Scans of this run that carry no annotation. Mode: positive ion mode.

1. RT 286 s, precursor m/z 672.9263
#m/e,I
103.0772,100
672.9227,50
133.0888,46
670.9532,43
168.1085,31
670.3300,27
531.6527,25
277.1062,25
140.0906,25
408.7837,23
599.7706,23
242.1430,23
630.9702,23
638.3875,21
89.0666,21
363.1424,20
175.1308,18
503.8019,18

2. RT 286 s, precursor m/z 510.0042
#m/e,I
507.5001,100
498.4919,51
147.1011,44
103.0759,39
133.0879,28
177.1201,26
507.9954,23
498.9911,23
221.1396,22
451.9571,20
279.1657,19
113.0615,17
273.8235,17
498.5868,17
395.7051,16
434.7677,16
191.1278,15
303.8310,15

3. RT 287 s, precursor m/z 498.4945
#m/e,I
103.0799,100
177.1156,84
131.1065,61
221.1341,55
165.1112,53
147.1080,47
175.1123,46
432.7885,46
99.0446,44
279.1783,39
425.3172,38
426.1692,36
257.1452,36
370.8630,36
480.4903,36
454.8703,35
217.1232,33
225.0057,33

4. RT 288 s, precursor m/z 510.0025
#m/e,I
507.4964,100
498.4916,79
330.9738,20
507.9997,19
95.0149,17
103.0740,17
400.2355,17
480.0943,17
508.2550,17
133.0867,16
330.1943,15
425.0022,15
243.1562,15
326.8502,14
507.9374,14
378.3819,14
498.9897,14
359.8657,14

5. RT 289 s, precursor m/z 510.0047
#m/e,I
506.8099,100
507.5016,91
507.3134,83
498.4920,58
507.9944,44
507.8084,42
451.4921,33
508.3164,27
498.6755,24
385.4235,20
390.8128,20
506.0732,19
430.8019,19
168.1064,19
131.1058,18
285.3508,18
446.8994,18
103.0761,17

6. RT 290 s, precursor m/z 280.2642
#m/e,I
230.9385,100
233.8988,94
250.2533,72
264.1393,72
248.9398,70
270.9435,66
240.8929,63
278.2386,21

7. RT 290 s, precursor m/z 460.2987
#m/e,I
103.0754,100
147.1009,44
117.0915,42
133.0876,21
89.0570,21
121.0873,17
182.0929,16
161.1168,14
341.2113,11
365.8581,11
433.2566,11
231.1466,10
359.2105,10
431.2566,9
217.1362,9
220.1617,9
118.0936,9
344.2165,9

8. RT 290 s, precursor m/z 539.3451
#m/e,I
147.1013,100
103.0757,76
117.0917,44
177.1156,29
161.1205,24
507.4945,19
133.0861,18
537.2878,14
235.1599,13
165.1119,11
191.1311,10
249.1693,10
89.0588,10
293.1906,8
279.1819,8
189.1102,7
129.0932,7
285.1740,7

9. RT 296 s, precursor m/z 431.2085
#m/e,I
297.1328,100
133.0645,93
111.0451,19
179.1176,13
129.0550,13
418.2335,12
328.9209,10
293.1983,10
428.7548,10
169.1139,10
279.1225,9
90.0630,9
147.1057,9
202.1104,9
99.0480,9
265.1862,9
284.1816,8
347.1522,8

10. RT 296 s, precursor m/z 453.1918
#m/e,I
453.1885,100
102.0685,13
143.0831,13
101.0579,12
239.1622,12
155.0983,11
133.0865,11
233.0653,10
299.9037,10
417.2307,9
445.3251,9
235.1534,9
401.1783,9
231.8816,9
178.1115,9
199.1013,8
270.0901,8
105.0883,8

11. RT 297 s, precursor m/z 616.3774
#m/e,I
103.0747,100
117.0925,52
613.9044,47
471.8032,37
246.8751,30
175.1273,29
525.7667,29
537.0588,29
568.8650,28
533.3060,27
539.7719,27
284.0575,27
221.1427,25
141.1358,25
179.1300,25
536.3329,25
586.9393,25
576.4538,25

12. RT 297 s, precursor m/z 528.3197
#m/e,I
528.3181,100
177.1117,45
507.4980,37
498.5154,33
147.1048,25
131.1041,24
239.1291,24
103.0785,23
516.5081,23
519.5016,19
525.8167,19
243.1276,19
217.1229,18
480.7792,18
481.4960,18
243.7593,18
385.2540,18
117.0908,17

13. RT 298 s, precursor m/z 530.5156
#m/e,I
528.3309,100
507.5015,85
177.1178,67
389.8546,54
168.1157,49
188.1029,48
513.9936,46
355.3842,43
444.8466,41
89.0618,41
527.2622,41
184.1197,40
414.8374,40
161.1186,37
277.1200,37
240.1217,35
331.2191,35
511.0111,35

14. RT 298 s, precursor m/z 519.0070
#m/e,I
498.4901,100
507.4959,57
507.9973,30
250.9079,30
404.4950,27
357.2004,26
432.8517,24
184.0964,23
319.9326,22
511.0160,20
281.1847,19
283.1822,18
293.8653,18
470.8073,17
104.0735,16
399.8729,16
484.9756,16
517.0056,16

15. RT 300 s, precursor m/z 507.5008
#m/e,I
507.4994,100
498.4944,68
395.4875,29
447.4389,26
453.8410,24
500.7224,24
305.1216,23
490.3598,23
480.4866,22
103.0729,22
310.9084,21
495.7856,21
177.1136,20
229.9293,19
376.8817,19
498.6514,19
155.1027,19
431.0125,19

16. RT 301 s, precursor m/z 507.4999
#m/e,I
103.0764,100
498.4922,63
507.5015,62
133.0861,57
147.1019,53
177.1134,36
89.0625,33
117.0917,25
247.0877,22
104.0792,21
324.2198,18
297.1897,18
246.1489,18
131.0713,17
322.8906,17
337.2053,17
485.2708,16
158.0900,16

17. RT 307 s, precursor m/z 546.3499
#m/e,I
117.0924,100
147.1028,88
103.0774,55
131.1067,35
544.8003,33
359.8684,33
544.3038,31
177.1151,31
133.0848,30
153.0965,30
386.2450,27
225.9456,25
221.1400,24
449.8032,24
369.2429,24
177.0434,23
161.1194,23
431.8469,22

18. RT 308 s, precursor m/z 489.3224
#m/e,I
103.0754,100
133.0853,51
117.0922,46
148.1087,34
165.1027,30
231.1374,29
253.1527,28
355.2250,27
147.1014,23
299.1830,22
89.0561,21
331.2031,19
224.1299,18
357.7851,18
135.1055,16
487.3542,16
233.1379,16
207.0527,16

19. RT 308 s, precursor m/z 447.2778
#m/e,I
447.2750,100
103.0759,8
445.2971,7
399.3527,7
117.0875,7
103.0894,7
329.8829,6
235.1494,6
355.8997,6
247.0806,6
444.2789,6
279.1856,6
293.2120,6
444.7964,5
381.3722,5
353.3403,5
376.3851,5
225.1414,5

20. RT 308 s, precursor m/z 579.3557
#m/e,I
579.3510,100
103.0752,28
117.0907,20
576.8701,18
577.3744,14
447.2613,13
177.1166,12
133.0880,12
99.0803,12
87.0464,11
289.8961,11
221.1356,10
500.9606,10
519.3987,10
393.2683,10
530.0131,10
89.0718,9
283.0065,9

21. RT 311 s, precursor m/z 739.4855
#m/e,I
739.4855,100
103.0753,12
437.1948,7
737.9833,7
161.1168,6
117.0893,5
147.1003,4
521.2274,3
89.0611,3
267.1822,3
279.6938,3
235.1569,3
261.1003,3
510.3011,3
567.5234,3
735.9945,3
235.2131,3
545.9327,3

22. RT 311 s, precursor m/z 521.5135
#m/e,I
498.4960,100
103.0737,89
507.5023,83
177.1144,63
133.0859,57
191.1280,46
147.1013,41
89.0581,41
395.4863,38
235.1517,32
516.5117,27
519.3062,25
507.9906,23
419.8224,22
510.0097,22
167.9370,21
508.0295,21
131.1124,20

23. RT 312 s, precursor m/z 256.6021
#m/e,I
254.0970,100
245.0900,83
169.0520,61
148.0434,42
227.0824,35
178.0573,32
135.0837,31
203.1028,29
98.1075,28
119.0839,25
177.0924,23
248.1119,22
232.9694,21
236.0897,21
251.0999,21
177.0520,19
207.0680,19
171.0494,18

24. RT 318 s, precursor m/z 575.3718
#m/e,I
117.0905,100
103.0765,70
161.1182,44
133.0885,29
177.1136,26
147.1025,24
131.1065,24
129.0893,18
191.1329,14
89.0592,13
205.1465,13
193.1469,10
293.1960,10
572.8177,9
297.1972,8
304.1897,7
450.8109,7
573.3172,7

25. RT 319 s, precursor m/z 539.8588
#m/e,I
103.0761,100
117.0915,72
539.8597,57
133.0853,38
147.1032,32
161.1193,26
199.0954,22
131.1086,21
191.1277,16
165.1017,16
175.1265,16
179.1300,13
533.3284,13
507.5000,13
431.2578,12
205.1413,12
521.3515,12
275.1711,11

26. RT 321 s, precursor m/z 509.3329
#m/e,I
133.0858,100
507.5016,65
117.0917,60
103.0755,54
498.4910,45
161.1220,44
131.1070,35
147.1090,29
507.7867,28
321.9334,25
399.2448,24
339.9379,23
339.9731,21
506.3108,21
118.0948,21
205.1434,20
361.2189,20
372.8853,20

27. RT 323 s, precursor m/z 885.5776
#m/e,I
885.5731,100
881.6273,3
694.7388,3
882.6151,2
391.0798,2
666.6980,2
769.3792,2
818.8237,2
437.0084,2
795.5043,2
447.3165,2
572.4295,1
536.3152,1
642.6597,1
158.9591,1
239.1798,1
303.9733,1
705.4630,1

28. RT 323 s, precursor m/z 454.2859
#m/e,I
454.2827,100
178.1148,12
451.8091,10
183.1042,7
161.1195,7
133.0902,7
103.0767,7
359.8654,6
427.1291,6
437.2285,6
235.1586,6
169.0854,6
321.8391,6
205.1496,6
194.1194,6
348.2097,6
145.1171,6
177.1164,6

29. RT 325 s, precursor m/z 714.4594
#m/e,I
117.0919,100
103.0746,97
161.1222,67
712.4037,63
205.1416,43
177.1138,40
235.1553,35
147.0993,30
681.4150,27
175.1344,25
293.1986,19
341.1733,19
131.1050,18
224.1512,18
250.7176,17
304.1944,17
191.1316,17
417.2407,17

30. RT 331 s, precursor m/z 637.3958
#m/e,I
637.3962,100
635.4091,11
133.0878,9
634.9124,7
161.1160,6
103.0762,6
117.0920,6
634.6944,6
131.1082,6
219.1661,5
147.1016,5
417.2521,5
176.1424,5
262.1601,4
177.1160,4
267.1746,4
235.1738,4
202.1172,4

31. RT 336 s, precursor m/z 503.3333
#m/e,I
103.0756,100
117.0895,87
133.0854,69
205.1428,64
147.1073,46
191.1248,42
131.1080,39
161.1157,37
148.1001,36
165.0978,33
89.0660,30
150.0968,29
175.1348,28
239.1751,27
177.1161,27
503.3268,27
251.1906,25
382.8418,24

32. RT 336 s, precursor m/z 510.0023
#m/e,I
507.4929,100
498.4968,71
133.0871,61
177.1098,51
117.0922,44
403.2390,43
103.0744,38
235.1475,38
341.7037,33
498.9879,31
147.0984,31
284.1429,30
475.2878,30
147.0790,29
507.3150,29
131.1048,26
333.6916,25
150.9621,24

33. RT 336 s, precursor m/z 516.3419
#m/e,I
133.0869,100
177.1114,72
103.0753,57
507.4917,57
514.7889,56
147.1038,47
89.0606,43
117.0919,41
480.9967,37
498.9930,36
507.5280,36
205.1463,30
95.0141,29
230.1493,27
426.3821,26
199.0984,26
506.2966,25
340.2478,25

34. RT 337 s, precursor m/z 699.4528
#m/e,I
117.0923,100
147.1022,67
133.0843,50
103.0749,43
191.1316,36
177.1129,29
205.1418,28
89.0606,21
238.1500,21
148.1072,20
696.9135,19
295.2071,19
175.1361,18
697.9093,17
173.1155,16
123.0779,16
199.1620,15
538.7682,15

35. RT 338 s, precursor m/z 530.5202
#m/e,I
498.5068,100
527.8342,92
527.3287,88
528.3444,54
507.4883,51
498.9919,40
508.0100,40
89.0608,38
498.6509,33
528.6539,33
125.0769,29
369.1393,29
133.0875,28
351.8329,28
113.0601,28
292.1660,27
412.7666,27
433.9367,27

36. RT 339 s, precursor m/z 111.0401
#m/e,I
88.0291,100
79.0213,96
87.0055,86
106.0147,83
81.8968,13

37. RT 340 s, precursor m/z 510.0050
#m/e,I
498.4875,100
507.4973,79
424.4956,36
89.0589,27
476.8994,27
229.1282,26
268.8777,26
438.8436,25
254.1257,25
507.9981,23
312.9843,23
117.0931,22
373.2330,22
313.7955,22
435.2179,22
248.9185,20
392.8123,20
381.3824,20

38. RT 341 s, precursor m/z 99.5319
#m/e,I
97.0312,100

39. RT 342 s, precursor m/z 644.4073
#m/e,I
644.4010,100
642.4349,13
117.0921,12
641.9214,12
147.1037,7
343.1725,5
252.1710,5
195.1236,5
131.1046,4
375.2357,4
543.7787,4
253.1560,4
609.3841,4
387.2428,4
109.0793,4
450.1649,4
165.0978,3
281.2007,3

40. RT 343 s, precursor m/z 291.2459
#m/e,I
291.2481,100
224.9046,31
105.0733,27
255.0484,22
231.2104,22
268.0289,21
137.1352,21
147.1210,18
149.1315,17
277.0623,16
248.2382,15
150.1353,15
274.2110,15
250.9407,14
123.1146,14
242.2519,14
268.9519,13
288.8865,11

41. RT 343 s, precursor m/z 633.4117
#m/e,I
117.0914,100
147.1015,44
131.1051,33
631.8651,24
205.1411,22
103.0744,22
499.2798,21
133.0871,21
191.1266,21
233.1740,20
631.3801,20
633.4113,19
207.1274,18
118.0953,17
192.1247,16
494.3318,15
189.1114,15
157.0843,15

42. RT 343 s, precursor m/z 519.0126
#m/e,I
507.4996,100
103.0744,44
498.5023,34
147.1027,26
191.1317,19
310.3266,18
427.9881,16
297.1903,15
480.7810,14
287.1002,14
131.1086,14
473.1170,14
247.1378,13
87.0727,12
149.9446,12
249.0740,12
461.6877,12
441.9939,12

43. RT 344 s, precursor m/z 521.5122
#m/e,I
507.5004,100
508.0024,61
498.4928,52
191.1273,49
117.0902,47
519.3915,33
462.8882,30
499.0053,30
397.8089,29
391.3513,26
451.4789,26
133.0840,25
132.1066,25
404.9749,25
518.4225,24
103.0754,23
476.9659,22
311.2114,22

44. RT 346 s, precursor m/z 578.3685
#m/e,I
578.3619,100
103.0762,14
575.8807,11
576.3892,10
161.1158,10
205.1411,6
117.0896,5
162.1227,5
177.1166,4
554.5067,4
521.3155,4
375.1223,4
407.7502,4
201.1312,4
541.7755,3
172.1090,3
507.8137,3
363.1094,3

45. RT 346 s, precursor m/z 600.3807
#m/e,I
600.3784,100
103.0759,9
129.0911,7
175.1384,6
597.8995,6
117.0897,5
598.4156,4
360.9191,4
559.3549,4
598.6524,4
368.8695,4
177.1128,3
597.3583,3
598.3690,3
597.6112,3
103.1184,3
193.2000,3
522.2852,3

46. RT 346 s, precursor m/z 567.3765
#m/e,I
117.0897,100
161.1186,36
219.1624,21
147.1036,21
565.6443,20
237.1681,20
131.1094,20
133.0910,19
177.1119,19
223.1665,18
545.4376,18
209.1339,17
179.1197,16
205.1418,15
213.1070,15
543.3309,15
190.1520,15
489.8097,15

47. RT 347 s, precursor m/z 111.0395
#m/e,I
97.9313,100
100.0333,95
88.0243,88
109.0364,87
111.0368,59
88.0017,52

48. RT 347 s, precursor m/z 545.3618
#m/e,I
117.0905,100
133.0872,93
103.0764,82
147.1037,72
172.1090,61
235.1609,47
251.1869,38
333.2346,37
405.7616,37
297.1902,35
161.1226,35
428.8324,33
263.1869,30
245.1551,29
453.4996,29
370.8239,28
460.9507,28
87.0794,28

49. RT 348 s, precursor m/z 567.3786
#m/e,I
117.0910,100
131.1077,87
103.0766,80
565.0854,67
177.1158,60
235.1529,54
501.0641,49
366.8285,46
127.0727,45
386.7275,44
514.7699,44
162.1300,43
529.0837,43
341.8650,39
435.1768,39
438.8547,38
377.7025,38
148.1028,37

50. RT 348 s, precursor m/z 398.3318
#m/e,I
296.2958,100
297.2961,21
297.1668,7
239.2373,7
281.8960,6
247.8714,5
295.0095,5
202.0911,5
341.2547,5
322.8548,5
266.8488,5

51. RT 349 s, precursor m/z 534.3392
#m/e,I
534.3347,100
531.3256,15
117.0893,13
373.6961,10
147.1055,9
205.1418,8
223.1458,8
520.0065,8
508.8184,8
285.1659,7
343.2141,7
249.0639,6
299.9420,6
300.1858,6
299.1814,6
471.5155,6
505.3176,6
359.2082,6

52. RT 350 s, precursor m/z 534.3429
#m/e,I
534.3391,100
117.0879,17
175.1331,16
209.1350,14
531.8305,13
478.2532,9
532.3421,9
230.1488,8
216.1362,8
131.1602,8
397.2124,8
462.0665,8
474.1992,7
370.4000,7
375.1201,7
440.3296,7
179.1148,7
515.2965,7

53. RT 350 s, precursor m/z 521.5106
#m/e,I
498.4973,100
131.1074,98
507.5079,69
147.1029,60
384.2676,57
89.0579,49
177.1182,48
175.1336,47
480.2434,46
510.1602,46
95.0888,45
250.9191,43
261.1053,43
499.6613,42
414.4684,41
104.0787,41
437.8697,40
511.0273,38

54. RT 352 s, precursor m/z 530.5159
#m/e,I
507.4984,100
205.1451,57
161.1174,52
510.0002,50
117.0950,47
317.9256,47
437.2046,43
240.1431,41
490.4359,38
87.0444,37
161.1412,37
341.9407,36
191.1340,34
103.0733,34
101.0623,34
365.7778,34
498.5711,34
291.1579,32

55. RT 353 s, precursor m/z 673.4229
#m/e,I
673.4244,100
671.4422,22
103.0758,13
670.9387,8
645.1601,8
178.1159,8
606.7026,7
161.1159,7
670.3741,7
671.7461,6
309.2799,6
556.7938,6
670.4009,6
473.3662,6
191.1263,5
293.1992,5
166.0900,5
616.7421,5

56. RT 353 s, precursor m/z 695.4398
#m/e,I
695.4378,100
133.0874,23
692.9576,22
693.2180,21
103.0744,16
561.7089,14
177.1176,13
514.7479,13
693.4382,12
347.1922,12
599.3381,11
692.4016,11
252.1864,10
484.7833,10
372.8001,10
546.2603,10
530.6059,10
599.2264,10

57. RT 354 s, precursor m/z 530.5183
#m/e,I
507.4980,100
133.0817,72
507.9932,37
516.5194,33
101.0632,29
452.3604,26
131.1069,25
498.4795,25
476.8394,25
474.0773,24
501.8169,24
218.1013,24
117.0910,24
510.9915,24
291.9175,23
89.0643,23
357.2309,23
159.1429,22

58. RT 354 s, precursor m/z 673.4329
#m/e,I
118.0936,100
609.7380,98
572.3160,95
483.3261,92
587.7955,90
633.0519,90
670.9509,86
671.7828,85
131.1035,84
595.3882,82
628.4346,82
539.3499,80
574.7972,78
412.7975,75
233.0844,73
641.7628,70
237.1870,69
519.3200,69

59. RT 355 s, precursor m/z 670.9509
#m/e,I
670.9460,100
117.0919,98
177.1175,74
575.2935,52
572.8223,44
656.7892,37
87.0437,36
146.0909,36
337.2333,36
470.0236,36
610.2173,36
586.2404,35
183.0291,35
293.1764,35
593.3365,34
625.7370,34
659.6270,34
325.7160,33

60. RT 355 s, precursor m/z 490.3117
#m/e,I
490.3161,100
197.1371,17
103.0700,17
213.1868,16
405.9592,14
436.3247,14
391.2518,14
374.8424,13
400.8549,13
440.8147,13
272.1591,13
117.0887,12
257.0462,12
455.3163,12
388.7817,12
405.3390,12
454.7917,12
472.1638,12

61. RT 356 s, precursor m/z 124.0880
#m/e,I
124.0859,100
123.0925,17
124.0345,12
123.1320,5

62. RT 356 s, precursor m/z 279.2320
#m/e,I
202.9522,100
224.8902,97
173.1306,94
136.1173,86
164.9266,84
199.0677,82
233.8916,78
244.9095,77
251.9123,77
175.1485,73
210.1748,72
238.9806,71
179.1080,69
194.9108,68
259.8894,67
95.0834,66
185.1325,61
195.1429,60

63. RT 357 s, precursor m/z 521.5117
#m/e,I
507.5005,100
498.4981,50
518.3412,26
343.2169,14
177.1076,13
478.3006,12
505.8120,11
396.2986,11
447.2251,11
451.4752,11
95.0108,11
516.4993,10
147.0950,10
184.0755,10
255.9748,10
366.8920,10
507.9864,10
347.1852,10

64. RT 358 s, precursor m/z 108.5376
#m/e,I
98.5138,100
97.5145,56
99.5303,47
90.5270,42
88.0227,35
89.0108,23
90.7584,5

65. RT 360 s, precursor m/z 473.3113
#m/e,I
473.3094,100
260.8558,30
212.0955,21
242.1596,20
165.1021,19
283.1743,19
327.8802,19
385.8669,19
471.3022,17
446.9359,17
198.0100,17
251.0795,16
271.2633,13
402.8326,13
411.2195,12
428.8498,10
300.0046,10
348.8468,9

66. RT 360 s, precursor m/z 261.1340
#m/e,I
261.1326,100
248.9440,15
239.9359,13
168.9069,10
184.1013,10
190.0617,10
176.0885,9
230.9268,9
168.0820,8
247.9192,7
171.0480,4
133.0662,2

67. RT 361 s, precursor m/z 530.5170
#m/e,I
507.4940,100
309.2831,54
519.4922,51
319.9543,46
425.2222,41
289.9456,39
330.6950,39
395.9825,34
151.1562,33
488.2555,33
406.9020,31
507.9997,31
510.1376,31
498.4878,30
236.9623,29
303.2323,29
381.1262,28
527.3320,27

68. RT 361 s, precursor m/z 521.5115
#m/e,I
507.5051,100
498.4920,85
508.0017,36
442.4922,26
464.8136,25
143.1068,23
387.2191,23
512.5290,22
229.9244,21
133.0856,21
503.3660,21
189.0374,21
277.2109,20
462.8211,20
313.8403,19
244.9546,19
144.0862,18
435.8398,18

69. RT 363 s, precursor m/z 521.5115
#m/e,I
507.4992,100
507.9982,36
519.0026,25
519.5026,24
189.7738,23
281.9052,20
221.1626,20
516.5116,18
146.0505,18
327.2124,18
441.0717,17
451.4872,17
475.0357,16
417.8264,16
241.1935,16
512.0028,15
518.3012,15
249.1683,14

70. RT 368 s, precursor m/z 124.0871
#m/e,I
124.0877,100
118.5794,10

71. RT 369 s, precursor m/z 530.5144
#m/e,I
227.2011,100
507.5075,81
382.7717,49
124.0838,47
87.0838,45
513.4528,40
397.3504,39
103.0740,37
213.1171,37
392.8294,37
164.1071,35
223.0650,34
117.0950,33
330.2463,33
500.8184,32
133.0844,31
508.0192,31
115.0756,30

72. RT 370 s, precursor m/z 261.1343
#m/e,I
261.1335,100
185.9021,22
250.0140,22
225.0435,20
250.1582,16

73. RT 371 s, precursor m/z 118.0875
#m/e,I
118.0867,100
118.1247,12
118.0601,8

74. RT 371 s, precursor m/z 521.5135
#m/e,I
507.4920,100
519.8321,91
227.2045,55
498.4887,51
519.3029,50
117.0895,47
89.0619,33
133.0838,29
450.2698,25
516.5118,25
280.1617,20
135.1161,19
473.4536,18
233.1255,17
239.2029,17
395.4716,17
253.2183,16
471.8191,16

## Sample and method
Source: Homo sapiens
Acquired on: maXis
Study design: Skin swabs from healthy women were analysed by LC-MS/MS to study chemical changes on facial skin relevant to a beauty product. Samples come from several skin sites (A and B series, sites 01-03) across panelists and plates, with blanks and a reference personal care product.
Clinical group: healthy
Method: C18 reverse phase, ESI positive, maXis
Material: facial skin swab
Extract: ethanol-water 1:1
Study: Shiseido skin samples
Repository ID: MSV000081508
